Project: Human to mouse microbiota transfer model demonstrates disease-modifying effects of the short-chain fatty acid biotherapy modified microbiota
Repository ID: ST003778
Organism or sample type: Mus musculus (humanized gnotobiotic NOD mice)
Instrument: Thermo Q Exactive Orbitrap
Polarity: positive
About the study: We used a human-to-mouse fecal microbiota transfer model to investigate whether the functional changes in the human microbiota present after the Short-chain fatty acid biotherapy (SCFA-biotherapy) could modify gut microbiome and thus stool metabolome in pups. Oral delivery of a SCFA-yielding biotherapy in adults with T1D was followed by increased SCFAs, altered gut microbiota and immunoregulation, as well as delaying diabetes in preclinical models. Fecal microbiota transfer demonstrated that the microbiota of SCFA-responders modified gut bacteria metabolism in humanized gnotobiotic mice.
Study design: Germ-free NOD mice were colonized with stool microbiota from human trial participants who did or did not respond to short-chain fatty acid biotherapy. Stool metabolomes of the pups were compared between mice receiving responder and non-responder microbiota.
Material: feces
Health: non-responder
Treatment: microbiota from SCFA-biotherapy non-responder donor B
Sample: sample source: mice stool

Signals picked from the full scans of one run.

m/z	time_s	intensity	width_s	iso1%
412.3664	203	1.5e6	22	-
331.2849	203	1.1e6	29	-
403.2851	204	3.5e6	37	-
338.3424	204	1.7e6	26	-
435.3477	204	1.2e6	54	-
377.2673	204	4.0e6	30	-
469.2935	204	3.9e6	25	30
511.3032	204	3.1e6	25	-
245.2269	204	2.7e6	23	22
431.3529	204	2.4e6	24	-
461.3634	204	2.0e6	34	-
339.2897	204	1.7e6	18	-
452.3736	204	1.6e6	30	44
733.5750	204	1.6e6	16	-
443.3526	204	1.5e6	31	-
151.0761	204	1.5e6	26	-
467.3934	204	1.4e6	30	-
362.2697	205	5.0e6	16	23
445.3685	205	4.9e6	33	-
734.5759	205	4.9e6	21	49
455.2781	205	3.4e6	26	29
357.3013	205	3.3e6	18	31
537.2857	205	1.8e6	34	-
417.3373	205	1.7e6	24	-
573.4025	205	1.5e6	31	-
345.2431	205	1.5e6	37	-
737.5945	205	1.5e6	21	-
395.2973	205	1.4e6	61	-
364.2850	205	1.2e6	16	-
405.3014	205	1.1e6	32	-
485.2885	206	2.8e6	27	-
459.3477	206	2.0e6	44	-
441.3372	206	1.4e6	37	-
365.2690	206	1.2e6	25	-
348.3114	206	1.0e6	23	-
710.5766	206	1.0e6	26	-
380.1897	208	1.4e6	15	-
836.6586	208	1.3e6	19	65
425.3424	208	1.2e6	62	-
394.2929	209	4.4e6	58	-
488.2759	209	4.1e6	24	33
231.1385	209	3.0e6	17	-
378.2660	209	2.3e6	27	-
467.2770	209	2.1e6	21	-
265.2535	209	1.9e6	20	19
418.2973	209	1.6e6	25	-
326.3061	209	1.5e6	54	-
660.5056	209	1.5e6	18	-
380.2809	209	1.4e6	22	-
427.3223	209	1.3e6	34	-
397.3133	209	1.2e6	56	-
460.3470	209	1.2e6	44	-
324.2902	210	4.3e6	67	-
394.1688	210	3.7e6	14	-
526.3156	210	2.5e6	24	-
301.2169	210	2.0e6	14	-
303.2327	210	1.7e6	24	-
411.1951	210	1.6e6	19	-
946.5281	210	1.4e6	28	64
294.2150	210	1.3e6	24	-
259.2061	210	1.2e6	27	-
237.1854	210	1.1e6	17	-
298.2735	210	1.1e6	22	-
219.1748	211	3.9e6	24	-
271.2276	211	2.5e6	15	-
199.1699	211	2.2e6	42	-
301.2750	211	1.6e6	16	-
525.3091	211	1.3e6	14	-
488.9797	211	1.2e6	14	-
361.2380	211	1.2e6	61	-
269.2118	211	1.1e6	39	-
388.3066	212	4.7e6	56	34
329.2498	212	1.9e6	26	-
319.2265	212	1.6e6	22	-
486.2909	212	1.2e6	24	-
533.3371	212	1.1e6	73	-
477.3579	212	1.1e6	39	-
307.2274	212	1.0e6	27	-
542.4066	212	1.0e6	25	-
325.2380	213	2.1e6	24	-
343.2274	213	1.9e6	45	-
317.2109	213	1.2e6	61	-
420.1822	213	1.0e6	17	-
279.1595	213	4.7e6	64	-
354.2727	213	4.6e6	53	-
317.2885	213	2.0e6	18	-
288.2539	213	1.6e6	17	-
325.2164	213	1.1e6	33	-
597.3291	214	3.7e6	27	49
376.2603	214	2.7e6	36	-
282.2796	214	2.3e6	63	-
296.2588	214	1.0e6	53	-
251.2012	214	1.0e6	42	-
518.6646	214	1.0e6	12	-
695.3078	215	3.2e6	57	47
371.2790	215	2.7e6	31	-
384.1846	215	1.9e6	15	-
325.2934	215	1.1e6	76	-
378.1739	216	4.8e6	17	26
413.2106	216	4.2e6	15	20
433.3320	216	1.1e6	43	-
545.3350	217	3.7e6	27	33
328.2506	217	2.8e6	18	-
275.2011	217	2.2e6	53	-
399.1987	217	2.0e6	20	-
475.3423	217	1.3e6	54	-
680.9261	217	1.1e6	34	-
173.1178	217	1.1e6	58	-
261.2218	218	3.0e6	24	24
334.2964	218	2.1e6	24	-
335.2586	218	1.2e6	47	-
363.2532	218	1.0e6	24	-
364.1584	219	4.3e6	14	21
415.2119	219	2.9e6	34	37
337.2373	219	2.3e6	62	-
502.3527	219	1.9e6	24	-
394.2602	219	1.4e6	59	-
417.2981	219	1.2e6	25	-
724.9525	219	1.2e6	42	-
255.2324	219	1.2e6	16	-
155.1071	219	1.1e6	68	-
404.3016	219	1.1e6	50	-
149.0237	220	3.3e6	64	-
353.2091	220	1.5e6	14	-
514.2921	220	1.3e6	15	-
123.1172	220	1.2e6	62	-
386.2910	221	1.9e6	41	-
159.0656	221	1.9e6	14	-
514.3631	221	1.4e6	14	-
488.2398	221	1.4e6	16	-
702.9394	221	1.4e6	30	-
543.2828	221	1.2e6	24	-
658.9137	221	1.2e6	32	-
812.5030	221	1.0e6	29	-
505.3728	221	1.0e6	8	-
313.2379	222	4.9e6	25	21
223.0970	222	1.6e6	14	-
460.2445	222	1.4e6	28	-
501.3080	222	1.4e6	21	-
680.4232	222	1.3e6	42	-
547.3502	222	1.2e6	18	-
300.2899	223	1.9e6	31	-
724.4511	223	1.5e6	44	-
557.2972	223	1.5e6	23	-
396.2748	223	1.4e6	27	-
109.1015	223	1.4e6	24	-
503.6548	223	1.0e6	20	-
313.2014	223	1.0e6	13	-
702.4030	223	3.0e6	24	45
287.2223	223	2.7e6	61	-
295.1920	223	1.9e6	15	-
369.2634	223	1.9e6	50	-
277.1809	223	1.9e6	21	-
445.2905	223	1.7e6	41	-
335.1973	223	1.4e6	14	-
367.2481	223	1.0e6	52	-
317.2695	224	5.0e6	17	22
410.1636	224	1.7e6	19	-
474.3009	224	1.4e6	19	-
392.2545	225	1.7e6	16	37
337.2133	225	1.3e6	16	-
615.3395	225	1.1e6	32	-
550.3420	226	2.9e6	24	39
396.1482	226	2.5e6	12	29
592.3728	226	1.7e6	33	-
341.2106	226	1.2e6	70	-
456.3181	226	1.2e6	11	-
443.3192	226	1.2e6	77	-
614.8880	226	1.1e6	19	-
406.2962	227	3.3e6	20	-
498.2835	227	2.5e6	31	28
177.0552	227	1.3e6	20	-
259.1911	227	1.2e6	55	-
505.3742	228	1.5e6	41	-
541.2669	228	1.4e6	19	-
746.4642	228	1.3e6	23	-
469.3327	229	2.1e6	57	-
319.1909	229	1.5e6	17	-
326.2331	230	3.8e6	16	-
570.3591	230	2.4e6	52	-
658.4118	230	1.7e6	44	-
548.3503	230	1.3e6	48	-
223.1699	230	1.3e6	24	-
358.2707	231	3.1e6	21	-
489.3108	232	5.1e6	33	-
484.2681	232	4.9e6	26	-
158.1544	232	3.0e6	26	-
553.3403	232	1.8e6	34	-
508.3729	232	1.1e6	52	-
634.3555	232	1.0e6	34	-
768.9784	232	1.0e6	5	-
514.3696	232	1.0e6	5	-
358.1320	232	1.3e6	18	-
523.3605	234	2.2e6	55	-
633.3535	234	2.1e6	33	-
406.2349	234	1.5e6	17	-
466.3254	234	1.4e6	30	-
647.5096	234	1.4e6	36	-
441.3068	235	1.4e6	21	-
589.3031	235	1.3e6	46	-
569.3409	236	2.9e6	64	-
378.2388	236	2.8e6	21	-
228.1963	236	2.2e6	17	-
401.2670	236	1.6e6	32	-
524.3714	237	4.6e6	55	-
696.4356	237	1.0e6	45	-
151.0969	238	2.3e6	13	-
414.1949	238	1.9e6	15	-
542.3263	238	1.5e6	30	-
561.2924	238	1.5e6	24	-
408.3120	239	4.9e6	48	-
585.2922	239	4.3e6	52	-
584.3267	239	4.0e6	25	35
217.1077	239	1.6e6	20	-
221.1542	239	1.0e6	43	-
395.2343	240	1.8e6	24	-
335.2221	240	1.5e6	68	-
522.3552	241	5.0e6	57	-
408.2136	241	1.5e6	24	-
400.1793	241	1.0e6	16	-
288.2903	242	3.8e6	53	-
349.2773	242	1.9e6	14	-
357.2632	242	1.2e6	57	-
525.2722	242	1.2e6	32	-
345.2604	242	1.0e6	30	-
412.1793	242	1.8e6	14	-
409.3132	242	1.7e6	22	-
462.2603	242	1.5e6	54	-
234.1490	242	1.5e6	17	-
464.3141	242	1.5e6	54	-
233.1324	242	1.3e6	24	-
652.4132	242	1.1e6	34	-
497.3464	243	4.1e6	50	-
363.1957	243	4.1e6	23	-
480.3452	243	2.3e6	46	-
289.2380	243	1.8e6	14	-
482.3244	243	1.8e6	54	-
253.2170	243	1.8e6	20	-
478.2557	243	1.3e6	34	-
195.1387	243	1.3e6	75	-
424.2807	243	1.2e6	64	-
291.1743	243	1.2e6	17	-
505.2678	243	1.1e6	33	-
436.2447	243	1.0e6	25	-
344.2574	244	4.2e6	22	-
163.1334	244	2.9e6	16	-
374.2297	244	2.2e6	24	-
352.2245	244	1.9e6	20	-
636.4005	244	1.4e6	43	-
455.2982	245	5.4e6	44	-
457.3687	245	4.5e6	47	-
339.2532	245	2.8e6	54	-
478.2933	245	2.6e6	42	-
321.2429	245	2.0e6	75	-
525.3766	245	1.9e6	51	-
305.2500	245	1.8e6	74	-
323.2587	245	1.8e6	64	-
213.1492	245	1.4e6	81	-
608.3874	245	1.3e6	21	-
841.4821	245	1.3e6	46	-
415.2910	245	1.3e6	46	-
573.2973	245	1.1e6	45	-
492.2351	245	1.1e6	52	-
490.3549	245	1.1e6	50	-
264.1812	245	1.0e6	44	-
426.2027	245	1.0e6	14	-
391.2854	246	4.3e6	25	31
441.2027	246	2.2e6	40	-
586.2959	246	1.7e6	27	-
379.2462	246	1.5e6	43	-
414.2595	246	1.2e6	38	-
543.2838	246	1.0e6	31	-
280.2639	246	1.0e6	29	-
520.3370	247	5.2e6	49	37
229.1442	247	3.2e6	27	-
474.3033	247	1.5e6	13	-
343.2846	247	1.3e6	33	-
309.2793	247	1.1e6	38	-
533.2970	248	3.6e6	34	-
333.2642	248	3.6e6	14	20
456.3565	248	1.3e6	36	-
416.2465	248	1.2e6	49	-
340.7619	248	1.1e6	9	-
564.3597	248	1.1e6	38	-
422.3105	249	3.4e6	20	-
353.2325	249	1.6e6	53	-
355.2489	249	1.5e6	45	-
383.3319	249	1.4e6	59	-
642.4194	249	1.3e6	23	-
489.3584	249	1.2e6	50	-
668.4354	249	1.2e6	25	-
485.3266	249	1.1e6	61	-
423.3624	250	1.6e6	75	-
349.1786	250	1.1e6	45	-
313.1559	250	1.1e6	13	-
284.2953	250	1.1e6	68	-
341.2691	251	2.5e6	47	-
364.2239	251	1.3e6	29	-
476.2740	251	1.1e6	52	-
567.3194	251	1.3e6	50	-
494.3521	251	1.0e6	71	-
346.2590	252	3.3e6	42	25
316.3216	253	1.3e6	62	-
425.3083	253	1.2e6	41	-
832.5713	253	9.9e5	31	-
376.2247	254	2.6e6	40	-
480.3084	254	2.2e6	61	44
680.5199	254	1.8e6	72	-
357.2056	254	1.4e6	71	-
534.2996	254	1.3e6	53	-
498.3457	254	1.2e6	44	-
226.1807	254	1.1e6	35	-
244.1913	256	2.0e6	17	-
479.2960	256	1.1e6	44	-
421.3461	256	1.1e6	70	-
433.3324	256	1.1e6	23	-
325.2743	257	1.7e6	55	-
313.1767	257	1.5e6	19	-
335.1635	258	2.6e6	30	-
330.2397	258	2.4e6	28	-
412.2705	258	2.1e6	55	-
432.2812	258	2.0e6	19	-
307.2638	258	1.5e6	59	-
473.3637	259	2.0e6	39	-
377.2320	259	1.6e6	52	-
378.2021	259	1.1e6	50	-
438.2991	260	2.0e6	50	-
359.2791	261	1.6e6	56	-
459.3819	261	1.0e6	71	-
413.1749	261	1.8e6	29	-
395.2393	261	1.7e6	25	-
544.3418	261	1.6e6	58	-
360.2139	261	1.5e6	16	-
482.3613	262	3.2e6	47	-
340.2600	262	2.4e6	55	-
370.2342	262	1.3e6	25	-
339.1932	262	1.1e6	67	-
615.3156	262	1.0e6	18	-
553.2957	263	3.1e6	33	-
304.1744	264	1.8e6	8	-
333.2065	265	1.0e6	62	-
471.2823	266	1.9e6	24	-
394.2283	266	1.5e6	50	-
410.2554	266	1.4e6	52	-
458.3723	266	1.3e6	48	-
503.3376	266	1.3e6	50	-
442.2437	267	1.0e6	20	-
452.2772	268	1.9e6	43	-
487.3430	268	1.8e6	39	-
350.2078	268	1.6e6	24	-
628.4037	268	1.4e6	30	-
315.1938	268	1.2e6	55	-
590.3220	268	1.1e6	59	-
596.3441	268	1.0e6	18	-
608.3877	268	1.0e6	19	-
471.3470	269	2.5e6	38	-
359.2221	269	1.9e6	54	-
351.2165	269	1.3e6	57	-
483.3650	269	1.1e6	42	-
555.3098	270	1.6e6	24	-
494.3219	270	1.6e6	52	-
456.2995	270	1.5e6	24	-
373.2587	270	1.0e6	34	-
398.1814	270	1.0e6	15	-
361.2953	271	1.7e6	29	-
554.2986	271	1.4e6	27	-
413.2751	271	1.0e6	49	-
428.2658	272	4.6e6	39	-
455.3514	272	3.9e6	57	-
518.3512	272	2.9e6	25	-
375.2162	272	2.1e6	61	-
342.2404	272	1.8e6	16	-
442.3165	272	1.6e6	17	-
191.0855	272	1.5e6	14	-
386.2539	272	1.3e6	52	-
357.2809	273	2.9e6	34	-
321.1476	273	2.5e6	16	-
412.2425	273	2.5e6	37	-
442.2829	273	2.1e6	42	-
606.3185	273	1.7e6	43	-
476.3070	273	1.6e6	33	-
614.3873	273	1.4e6	21	-
368.2181	273	1.2e6	26	-
491.3733	273	1.1e6	15	-
478.2602	273	1.1e6	8	-
501.3198	273	1.1e6	18	-
464.2419	273	1.1e6	28	-
318.1817	273	1.0e6	5	-
371.2422	273	1.0e6	60	-
313.1559	273	1.0e6	20	-
416.1708	275	2.0e6	10	43
430.2797	275	1.3e6	25	-
204.1238	275	1.3e6	9	-
280.1751	276	1.6e6	11	-
300.2025	277	3.2e6	10	-
114.0916	277	1.9e6	8	-
375.2733	277	1.7e6	27	-
437.3025	277	1.4e6	23	-
432.1664	277	1.2e6	19	-
398.2297	277	1.1e6	16	-
